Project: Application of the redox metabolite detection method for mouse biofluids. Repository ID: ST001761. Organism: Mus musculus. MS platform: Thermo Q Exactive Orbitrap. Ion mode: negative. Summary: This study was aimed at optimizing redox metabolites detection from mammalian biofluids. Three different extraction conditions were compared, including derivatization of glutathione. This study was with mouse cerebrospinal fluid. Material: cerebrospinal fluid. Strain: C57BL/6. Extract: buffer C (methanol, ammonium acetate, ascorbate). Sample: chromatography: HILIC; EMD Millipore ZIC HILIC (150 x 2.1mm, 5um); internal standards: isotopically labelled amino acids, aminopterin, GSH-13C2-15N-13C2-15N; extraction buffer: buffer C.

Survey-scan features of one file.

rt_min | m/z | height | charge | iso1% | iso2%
6.24 | 201.026 | 3.0e4 | - | - | -
6.24 | 485.206 | 2.9e4 | - | - | -
6.24 | 255.000 | 2.3e4 | - | - | -
6.24 | 306.985 | 2.2e4 | - | - | -
6.24 | 272.026 | 2.2e4 | - | - | -
6.24 | 276.983 | 2.2e4 | - | - | -
6.24 | 292.031 | 1.9e4 | - | - | -
6.24 | 292.989 | 1.8e4 | - | - | -
6.24 | 297.023 | 1.8e4 | - | - | -
6.24 | 192.973 | 1.8e4 | - | - | -
6.24 | 283.256 | 1.8e4 | - | - | -
6.26 | 323.062 | 2.4e4 | - | - | -
6.26 | 272.039 | 2.1e4 | - | - | -
6.26 | 155.002 | 1.4e5 | - | - | -
6.26 | 320.063 | 1.3e5 | 1 | 10 | -
6.26 | 148.033 | 1.0e5 | - | - | -
6.26 | 302.052 | 9.4e4 | - | - | -
6.26 | 133.014 | 8.4e4 | - | - | -
6.26 | 275.041 | 4.7e4 | - | - | -
6.26 | 169.018 | 4.5e4 | - | - | -
6.26 | 244.985 | 2.7e4 | - | - | -
6.26 | 173.017 | 2.4e4 | - | - | -
6.26 | 213.997 | 2.2e4 | - | - | -
6.26 | 218.031 | 2.2e4 | - | - | -
6.26 | 141.019 | 1.8e4 | - | - | -
6.29 | 134.049 | 8.9e4 | - | - | -
6.29 | 155.010 | 6.6e4 | - | - | -
6.29 | 207.051 | 6.2e4 | - | - | -
6.29 | 111.020 | 5.2e4 | - | - | -
6.29 | 183.986 | 4.2e4 | - | - | -
6.29 | 201.113 | 4.0e4 | - | - | -
6.29 | 280.044 | 2.4e4 | - | - | -
6.29 | 361.040 | 2.2e4 | - | - | -
6.29 | 261.062 | 2.2e4 | - | - | -
6.29 | 257.987 | 2.2e4 | - | - | -
6.29 | 317.051 | 1.8e4 | - | - | -
6.29 | 326.077 | 1.8e4 | - | - | -
6.31 | 127.004 | 8.8e4 | - | - | -
6.31 | 148.044 | 7.9e4 | - | - | -
6.31 | 139.999 | 4.9e4 | - | - | -
